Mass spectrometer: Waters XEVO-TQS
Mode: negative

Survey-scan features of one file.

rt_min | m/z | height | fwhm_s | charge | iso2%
7.25 | 253.326 | 8.5e5 | 21 | - | -
7.29 | 173.108 | 3.1e6 | 42 | - | -
7.29 | 119.265 | 1.7e6 | 97 | - | -
7.29 | 450.622 | 1.7e6 | 32 | - | -
7.29 | 194.940 | 1.7e6 | 26 | - | -
7.29 | 136.872 | 1.3e6 | 13 | - | -
7.29 | 253.261 | 1.3e6 | 21 | - | -
7.29 | 136.808 | 1.2e6 | 16 | - | -
7.29 | 200.445 | 1.1e6 | 24 | - | -
7.29 | 450.814 | 9.3e5 | 21 | - | -
7.33 | 117.409 | 4.3e6 | 11 | - | -
7.33 | 154.670 | 1.7e6 | 69 | - | -
7.33 | 194.748 | 1.4e6 | 76 | - | -
7.33 | 498.951 | 1.3e6 | 13 | - | -
7.33 | 135.591 | 1.0e6 | 21 | - | -
7.38 | 498.759 | 1.6e6 | 29 | - | -
7.38 | 172.468 | 1.4e6 | 37 | - | -
7.38 | 173.236 | 1.4e6 | 55 | - | -
7.42 | 211.137 | 1.5e6 | 37 | - | -
7.47 | 331.875 | 2.8e6 | 18 | - | -
7.47 | 70.863 | 2.1e6 | 26 | - | -
7.47 | 89.110 | 1.9e6 | 21 | - | -
7.47 | 88.982 | 1.5e6 | 24 | - | -
7.47 | 289.048 | 9.6e5 | 24 | - | -
7.47 | 235.912 | 9.4e5 | 16 | - | -
7.47 | 255.950 | 8.6e5 | 21 | - | -
7.47 | 160.752 | 8.3e5 | 34 | - | -
7.51 | 70.799 | 2.3e6 | 16 | - | -
7.51 | 70.607 | 2.1e6 | 16 | - | -
7.51 | 70.735 | 2.0e6 | 26 | - | -
7.51 | 88.598 | 1.5e6 | 18 | - | -
7.51 | 134.567 | 1.5e6 | 34 | - | -
7.51 | 498.695 | 1.0e6 | 26 | - | -
7.55 | 135.015 | 2.4e6 | 32 | - | -
7.55 | 118.817 | 1.7e6 | 71 | - | -
7.55 | 70.671 | 1.6e6 | 13 | - | -
7.55 | 478.019 | 1.4e6 | 29 | - | -
7.55 | 217.923 | 1.1e6 | 26 | - | -
7.55 | 127.845 | 1.0e6 | 21 | - | -
7.55 | 179.447 | 9.0e5 | 18 | - | -
